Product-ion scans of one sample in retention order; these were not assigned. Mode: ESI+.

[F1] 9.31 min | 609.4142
strong (>30%): 609.4133
medium (5-30%): 267.1752 563.3726
weak (<5%): 81.0297 87.0430 99.0802 101.0955 117.0897 157.0993 175.1315 186.1240 194.1062 215.1475 244.1661 247.8293 305.8732 351.2238 389.2537 409.2670 447.2945 496.3292 505.3352 603.9274 606.3964

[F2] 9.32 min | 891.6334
strong (>30%): 99.0798 117.0902 175.1326 215.1465 233.1745 244.1675 273.1877 302.2095 563.3763
medium (5-30%): 87.0434 101.0952 157.1215 186.1234 291.2181 302.7104 331.2253 360.2534 389.2573 447.2978 505.3317 621.4177 679.4623 737.5002 795.5475 853.5906 887.6008 888.1033 888.6050

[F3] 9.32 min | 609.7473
strong (>30%): 609.7491
medium (5-30%): 117.0905 247.8290
weak (<5%): 99.0783 157.1215 166.1232 186.1257 215.1447 267.1771 273.1849 294.2491 302.2084 306.2092 322.7094 342.2173 344.9076 371.2389 389.2403 409.2661 409.7737 438.2927 447.2954 467.3108 488.3213 505.3421 545.3805 563.3843

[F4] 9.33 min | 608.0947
strong (>30%): 81.0314 99.0806 117.0926 157.1032 175.1341 186.1245 215.1507 233.1749 244.1655 247.8291 267.1765 273.1884 286.8584 305.8783 306.2089 325.2228 331.2234 389.2500 438.2843 445.2689 447.2876 496.8300 505.3454 563.3657 605.4605
medium (5-30%): 337.1093 409.2693 605.3845

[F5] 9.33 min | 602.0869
strong (>30%): 117.0905 175.1337 186.1251 215.1454 244.1658 247.8278 267.1767 273.1917 319.1896 380.2438 389.2520 438.2912 447.2935 467.3072
medium (5-30%): 108.0830 115.0759 331.2137 351.2275 371.2412 390.2554 409.2625 438.7909 448.2940 467.8098 505.3289 545.3690 563.3928 564.3744

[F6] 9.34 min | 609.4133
strong (>30%): 609.4137
medium (5-30%): 81.0298 186.1239 247.8299
weak (<5%): 99.0804 101.0947 117.0896 157.1186 175.1333 215.1432 228.8122 233.1721 244.1652 248.1668 267.1768 273.1898 286.8575 302.2060 305.8722 313.2025 389.2485 438.2900 447.2892 496.3362 505.3364 525.3448 563.3741

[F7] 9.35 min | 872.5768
strong (>30%): 870.1049 870.5999 872.5748
medium (5-30%): 87.0434 710.6611 849.5756 850.0730 850.5784
weak (<5%): 81.0289 99.0785 117.0897 145.0879 207.1225 229.1424 233.1740 261.1669 305.8734 313.1991 429.2857 505.3334 563.3754 707.4640 710.5575 787.0497 821.0569 823.5435 869.1451 871.0366

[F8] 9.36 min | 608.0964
strong (>30%): 81.0322 99.0778 117.0908 157.1062 175.1290 186.1256 215.1497 233.1748 247.8318 267.1784 273.1660 273.1931 286.8605 313.2045 331.2169 380.2453 389.2552 390.2524 409.2654 447.2900 467.3084 505.3316 506.3474 563.3754 564.3843 602.4195
medium (5-30%): 438.2925 605.3998

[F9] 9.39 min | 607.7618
strong (>30%): 99.0799 115.0767 117.0908 157.1230 175.1288 186.1232 215.1452 233.1763 244.1650 247.8325 267.1728 273.1862 287.1981 331.2083 380.2437 389.2579 390.2538 409.2706 409.7680 447.2916 467.3122 496.3339 505.3386 563.3722 604.4102
medium (5-30%): 81.0318 286.8659 325.2192

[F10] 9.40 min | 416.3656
strong (>30%): 151.0748 416.3658
medium (5-30%): 123.0789 150.0693 152.0803 177.0939 191.1053 205.1237
weak (<5%): 81.0693 135.0802 137.0596 149.1271 151.0282 164.0805 173.0989 176.0842 178.0956 179.1149 190.1008 220.1401 247.0169 257.3113 392.1147 399.2891

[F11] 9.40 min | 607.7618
strong (>30%): 81.0309 99.0803 117.0920 157.1167 175.1322 186.1245 228.8183 247.8301 248.1618 267.1768 273.1881 286.8588 302.2065 305.8696 331.2094 371.2436 389.2513 409.2618 438.2896 447.2945 448.3002 467.3070 505.3345 563.3798 604.4142
medium (5-30%): 233.1724 467.8135 496.3338

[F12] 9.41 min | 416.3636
strong (>30%): 151.0759 416.3655
medium (5-30%): 123.0799 150.0678 152.0783 191.1059 205.1214
weak (<5%): 76.0379 83.0857 97.0952 111.1137 116.0670 117.9639 138.0217 139.1515 149.0990 155.0720 164.0840 165.0890 176.0834 177.0944 247.1555 311.1464 350.8544 371.2333 373.3057 375.0580 414.2861

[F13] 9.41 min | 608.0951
strong (>30%): 81.0296 99.0798 101.0965 117.0915 175.1349 186.1243 215.1413 233.1756 244.1674 247.8316 248.1650 267.1789 273.1880 305.8721 360.2470 371.2416 380.2447 389.2500 409.2673 438.2852 447.2977 505.3359 563.3694 608.0947
medium (5-30%): 286.8706 302.2065 306.2079 605.4183

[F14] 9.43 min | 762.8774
strong (>30%): 762.8770
medium (5-30%): 99.0810 101.0720 157.1233 175.1340 233.1765 305.8722 325.2231 344.9028 383.2686 389.2511 445.2307 447.2943 467.3090 487.3324 496.3392 496.8354 505.3375 525.8475 554.3695 563.3826 583.8851 621.4250 641.4266 679.4622 737.4948 760.8713 761.2398

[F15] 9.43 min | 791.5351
strong (>30%): 157.1239 791.5364
medium (5-30%): 81.0278 87.0426 99.0814 101.0730 115.0769 117.0904 175.1321 215.1649 235.1559 264.9927 273.1950 337.1081 366.1445 445.2344 581.9555 747.4968 764.5158 768.5339 787.5347 788.5413 788.6192 789.0583 789.5492 789.6390
weak (<5%): 446.2320 592.3943

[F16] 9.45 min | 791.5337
strong (>30%): 789.0604 789.5557 791.5339
medium (5-30%): 99.0805 117.0891 157.1214 206.1403 233.1770 264.1861 295.1913 764.5331 769.0490 787.5664 788.5242 788.5749
weak (<5%): 204.1583 255.1514 261.1090 322.2223 371.2370 420.2838 446.2358 621.5320 740.0076 745.1560 768.5301 788.0988 788.2057

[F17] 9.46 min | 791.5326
strong (>30%): 789.5582 791.5321
medium (5-30%): 81.0301 87.0441 99.0811 117.0902 157.1243 175.1361 215.1633 337.1044 371.2423 429.2963 445.2390 621.4490 747.4953 764.8563 768.5276 769.0452 787.5594 787.6996 788.5388 788.8696 789.0585
weak (<5%): 108.0858 244.1770 290.7240 513.3792 691.6512

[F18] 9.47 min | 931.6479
strong (>30%): 931.6445
medium (5-30%): 929.1641 929.6729
weak (<5%): 117.0948 157.0997 175.1308 233.1791 273.1866 302.2026 331.7382 361.2475 389.2552 447.2884 563.3780 621.4198 679.4620 680.4532 681.4638 738.4983 843.5678 844.5625 853.5898 854.5944 880.9532 909.3449 928.0529 928.1575 928.6328

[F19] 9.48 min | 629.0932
strong (>30%): 629.0956
medium (5-30%): 157.1199 175.1304 227.8100 247.8287 305.8735 583.3899
weak (<5%): 81.0309 113.0062 117.0892 159.1339 185.1218 190.8929 291.2162 306.1593 325.2186 331.2197 388.2008 408.2716 447.2982 487.3385 505.3353 545.3685 574.3886 621.4184 625.4475 627.5031

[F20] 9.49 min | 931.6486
strong (>30%): 931.6457
medium (5-30%): 929.1711 929.6698
weak (<5%): 81.0303 99.0765 117.0905 175.1331 215.1438 233.1722 371.2372 389.2687 505.3281 620.4119 621.4139 679.4655 680.4617 737.4874 764.5392 795.5473 796.5466 853.5887 911.6151 912.6317 927.1970 927.7245 928.1634 928.6557 929.5648

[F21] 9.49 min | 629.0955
strong (>30%): 629.0954
medium (5-30%): 81.0318 117.0884 186.1241 215.1477 233.1763 247.8337 267.1798 380.2555 389.2503
weak (<5%): 99.0800 248.1669 273.1838 285.8700 286.8618 287.2030 305.8759 365.1344 429.2836 438.2923 447.2905 467.3109 545.3693 621.4300 625.9060 627.4595

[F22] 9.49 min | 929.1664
strong (>30%): 929.1686
medium (5-30%): 87.0435 101.0965 117.0896 175.1336 186.1270 233.1743 273.1893 313.2083 331.2338 429.2874 447.2927 505.3390 563.3682 564.3814 621.4196 622.4214 679.4624 737.5031 737.5511 738.5204 795.5441 844.5649 853.5939 854.5837 911.6265 926.6794 927.2060

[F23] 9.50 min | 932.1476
strong (>30%): 932.1483
medium (5-30%): 929.1704 929.6725 930.1772
weak (<5%): 99.0805 115.0758 117.0920 157.1215 175.1344 233.1761 234.1720 389.2507 447.2946 505.3292 506.3384 563.3781 621.4292 679.4623 680.4565 737.5098 795.5468 796.5469 853.5881 911.6153 928.1748 928.6697 929.0353 929.2681

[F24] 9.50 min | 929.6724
strong (>30%): 929.6696
medium (5-30%): 87.0445 99.0814 117.0901 157.1074 331.2311 371.2501 445.2769 447.2961 505.3368 506.3348 545.3687 561.3610 563.3774 564.3734 621.4191 679.4534 680.4715 737.5018 738.4991 795.5484 796.5391 853.5831 911.6345 926.6801 927.1996 927.6840 928.1707

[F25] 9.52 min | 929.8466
strong (>30%): 929.8506
medium (5-30%): 87.0606 99.0996 115.0979 117.1120 157.1341 175.1650 302.2662 313.2573 389.3251 390.3311 447.3742 505.4251 563.4901 621.5403 622.5380 679.5931 680.5949 737.6453 795.6942 796.6920 853.7416 911.8013 921.3216 926.8724 927.3709 927.8658 928.3106

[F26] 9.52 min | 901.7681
strong (>30%): 899.7880 901.7721
medium (5-30%): 81.0463 87.0596 117.1131 878.7747 879.2650 899.2918
weak (<5%): 145.1095 203.1644 233.2195 371.3118 457.3675 503.4195 591.4901 679.5989 737.6240 821.2244 849.7371 850.2506 856.2473 879.7529 880.2708 881.7579 897.8303 899.1315 899.6960 900.1228

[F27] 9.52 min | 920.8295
strong (>30%): 99.0985 117.1133 157.1511 175.1674 215.1864 244.2131 273.2423 302.2665 447.3774 621.5434 679.5875 737.6434 795.6887 916.7985 917.2902 917.7944 918.3095
medium (5-30%): 101.1151 115.0966 186.1586 233.2192 273.7434 389.3292 505.4336 563.4827 790.1416 853.7394 911.7988

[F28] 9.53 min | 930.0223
strong (>30%): 930.0261
medium (5-30%): 117.1353 175.1997 215.2248 313.3169 331.3338 389.3990 447.4635 505.5289 563.5881 621.6551 679.7190 737.7806 738.7892 795.8470 853.9078 927.0421 927.5441 928.0518 928.5079
weak (<5%): 115.1174 233.2614 622.6512 677.7065 680.7222 911.9678 921.0026 926.9875

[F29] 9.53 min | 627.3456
strong (>30%): 81.0616 99.1177 101.1341 117.1354 175.2002 186.1967 215.2276 228.8994 233.2657 244.2611 247.9259 248.2591 267.2800 286.9669 302.3257 305.9927 389.3983 409.9245 438.4561 438.9542 447.4627 467.4836 496.5212 563.5884 621.6541 622.6594 625.7299 627.3491

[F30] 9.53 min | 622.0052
strong (>30%): 81.0618 99.1189 115.1198 117.1355 157.1807 166.1910 175.1986 186.1953 215.2283 233.2612 244.2600 247.9245 267.2816 273.2927 380.3900 389.4000 438.4519 447.4611 467.4860 505.5241 563.5876 618.9805 619.6403
medium (5-30%): 206.2148 248.2565 331.8595 496.5312 619.3184

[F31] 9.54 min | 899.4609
strong (>30%): 87.0768 878.9308 899.4626
medium (5-30%): 117.1355 145.1409 157.1803 200.1989 203.2037 233.2588 258.7681 261.2711 302.3199 371.3928 417.3983 842.5822 849.8913 879.4266 879.9434 880.4320 895.4449 895.9515 896.4269 896.9954 897.4915
weak (<5%): 679.7200 736.8217 815.3468 894.9725

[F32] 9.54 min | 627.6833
strong (>30%): 81.0606 99.1192 101.1328 115.1192 117.1349 175.2013 186.1955 215.2275 233.2633 244.2597 247.9267 267.2798 273.2901 302.3293 305.9922 325.3439 331.3496 344.6944 380.3941 389.4049 438.4565 447.4655 467.4861 505.5246 563.5992 621.6544 625.7333 627.6837

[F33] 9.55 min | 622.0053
strong (>30%): 81.0603 117.1351 175.1990 186.1947 233.2616 247.9246 248.2588 267.2775 273.2916 302.3234 331.3387 371.3857 380.3864 389.3968 409.4280 438.4544 447.4665 448.4638 467.4865 467.9921 496.5181 505.5310 506.5277 563.5977 618.9797 619.3160 619.6060 619.6731

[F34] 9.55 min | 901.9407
strong (>30%): 901.9418
medium (5-30%): 87.0774 878.9274 879.4318 899.4650 899.9667
weak (<5%): 81.0621 117.1359 157.1837 200.1965 203.2050 229.2315 241.2016 258.2588 261.2637 287.2907 291.3290 313.3201 319.3281 475.4691 533.5261 679.7133 707.7282 850.4011 879.9327 897.9969 899.2844 899.3921

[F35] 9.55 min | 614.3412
strong (>30%): 81.0616 99.1175 108.1273 117.1353 166.1920 175.2014 195.8817 273.2965
medium (5-30%): 87.0778 101.1334 115.1165 137.1578 157.1763 176.2014 215.2298 233.2644 235.2470 244.2560 254.2767 255.2539 291.3238 389.4012 447.4620 505.5249 563.5902 611.6209 612.1185 612.6481

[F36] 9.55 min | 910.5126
strong (>30%): 87.0762 99.1177 115.1195 117.1352 157.1801 175.1988 204.2328 233.2632 291.3297
medium (5-30%): 101.1347 108.1266 118.1383 159.1962 231.2478 233.7624 258.2627 262.2937 262.8014 287.2973 291.8319 329.3678 337.2314 349.3902 378.4285 407.4534 417.4115 475.4644 893.9642

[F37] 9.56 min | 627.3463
strong (>30%): 81.0613 87.0768 99.1177 101.1345 117.1348 175.2000 186.1940 215.2284 233.2631 247.9239 248.2606 267.2771 273.2909 286.9754 302.3270 305.9904 306.3260 325.3457 380.3895 389.4019 409.4226 438.4521 447.4631 505.5286 563.5895 621.6588 625.7406 627.3450

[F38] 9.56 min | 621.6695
strong (>30%): 81.0614 99.1186 115.1182 117.1352 175.1991 186.1946 215.2263 233.2649 244.2590 247.9244 248.2562 267.2776 273.2904 331.3439 380.3912 409.4243 438.4553 447.4647 467.4865 505.5308 563.5893 619.3163 619.6001 619.6559
medium (5-30%): 108.1252 302.3248 313.3179 389.4001

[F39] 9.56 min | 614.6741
strong (>30%): 87.0763 108.1263 115.1200 117.1349 175.1986 186.1949 195.2238 195.8774 215.2340 233.2627 389.3974 447.4659 611.6287 612.1334
medium (5-30%): 81.0600 99.1173 101.1340 137.1594 157.1845 166.1909 224.2546 244.2587 291.3286 302.3236 331.3348 563.5919 611.6964 612.6460

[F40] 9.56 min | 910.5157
strong (>30%): 87.0769 99.1173 108.1275 115.1183 117.1348 157.1817 175.1997 233.2634
medium (5-30%): 101.1335 159.1951 166.1924 176.2043 195.2177 204.2313 215.2300 224.2534 258.2609 262.2966 262.8033 291.3294 291.8343 329.3690 345.3573 349.3917 425.4681 621.6464 765.7829 864.9081

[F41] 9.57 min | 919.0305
strong (>30%): 101.1347 117.1348 175.1992 233.2623 244.2581 273.2923 302.3229 447.4687 505.5320 563.5949 621.6551 679.7181 737.7817 795.8474 916.9746 917.4743
medium (5-30%): 99.1173 115.1192 157.1833 159.2000 186.1947 215.2302 331.3563 360.3892 389.4020 853.9139 854.9138 911.9781

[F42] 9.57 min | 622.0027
strong (>30%): 81.0611 99.1167 117.1345 157.1629 175.2002 186.1944 215.2278 228.9049 233.2638 244.2575 247.9248 248.2593 267.2782 273.2911 302.3236 380.3919 389.3981 447.4649 467.4850 496.5190 505.5280 525.5517 619.3194 619.6036 619.6453
medium (5-30%): 380.8945 563.5870 618.9791

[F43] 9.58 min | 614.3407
strong (>30%): 87.0770 99.1180 108.1262 117.1357 137.1585 166.1906 175.2016 186.1919 195.8790 233.2652 505.5264 611.6198
medium (5-30%): 81.0599 101.1349 115.1200 157.1796 159.1972 215.2262 234.2697 254.2767 262.2940 273.2936 291.3302 313.3155 447.4651 563.5942 612.1141 612.6510

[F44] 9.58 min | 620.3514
strong (>30%): 81.0620 87.0766 99.1182 117.1340 157.1640 175.1994 186.1941 215.2285 233.2596 244.2587 247.9243 248.2611 267.2813 273.2934 313.3159 331.3378 380.3889 389.3988 409.4220 438.4579 447.4627 467.4948 496.5246 503.5137 505.5225 563.5911
medium (5-30%): 273.7881 351.3573

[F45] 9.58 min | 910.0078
strong (>30%): 87.0770 99.1180 115.1182 117.1351 157.1814 175.2004 233.2638 262.2933 291.3244
medium (5-30%): 101.1332 108.1284 118.1454 137.1589 159.1959 166.1899 200.1935 204.2310 224.2613 292.3229 316.3308 320.3618 349.3953 378.4247 445.5001 523.5771 541.6031 581.6473 831.9305

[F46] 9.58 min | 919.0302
strong (>30%): 87.0763 99.1170 117.1350 175.1997 215.2284 233.2630 244.2602 273.2916 302.3228 331.3531 389.4028 447.4657 505.5284 563.5905 621.6559 679.7136 737.7792 795.8503 916.9703 917.4704
medium (5-30%): 101.1346 115.1180 157.1803 360.3855 622.6579 680.7261 853.9127 911.9788

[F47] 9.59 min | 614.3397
strong (>30%): 87.0752 99.1179 108.1264 117.1365 137.1579 166.1915 175.2005 186.1962 215.2346 233.2612 505.5250
medium (5-30%): 81.0623 115.1180 157.1626 157.1822 195.2239 195.8799 244.2601 253.9455 291.3264 302.3156 313.3136 331.3473 389.3966 447.4624 563.5865 612.1244 612.6364

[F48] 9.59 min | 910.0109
strong (>30%): 87.0751 99.1171 101.1345 115.1181 117.1346 175.1992 233.2652 291.3300 349.3932
medium (5-30%): 108.1277 118.1396 137.1593 157.1825 159.1958 166.1893 195.2243 204.2328 234.2648 262.2955 291.8329 320.3591 407.4548 425.4756 475.4655 541.5978 600.6727 649.6649 715.7859

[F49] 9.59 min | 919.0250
strong (>30%): 99.1180 101.1335 115.1182 117.1347 157.1810 175.2003 186.1938 215.2282 233.2650 244.2607 273.2934 302.3239 331.3512 389.4009 447.4614 505.5270 563.5918 621.6541 622.6591 679.7161 737.7836 738.7824 795.8475 853.9074 916.9674 917.4706
medium (5-30%): 87.0758 273.7954

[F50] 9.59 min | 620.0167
strong (>30%): 81.0614 117.1347 157.1830 175.2009 186.1946 215.2278 228.9042 233.2642 244.2605 247.9271 267.2794 273.2874 302.3242 305.9859 380.3940 380.8938 389.3996 409.4254 438.4564 447.4626 467.4895 496.5126 505.5279 563.5931
medium (5-30%): 206.2200 331.3490 351.3593 409.9267

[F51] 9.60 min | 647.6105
strong (>30%): 337.2334 647.6097
medium (5-30%): 186.2010 338.2395 645.7422
weak (<5%): 87.0771 99.1146 101.1076 113.1062 117.1363 137.1528 159.1844 166.1911 175.2017 246.2083 249.9579 304.7284 318.3484 359.3540 387.4524 405.3363 426.4496 563.5737 591.5774 629.6785 643.0365 644.6719 644.7321

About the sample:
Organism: Homo sapiens
Mass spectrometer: maXis
Preparation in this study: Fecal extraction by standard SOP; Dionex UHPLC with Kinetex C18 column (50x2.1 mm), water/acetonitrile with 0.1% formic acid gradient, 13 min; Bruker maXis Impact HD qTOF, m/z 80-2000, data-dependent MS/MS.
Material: feces
Project: Danone fermentation study
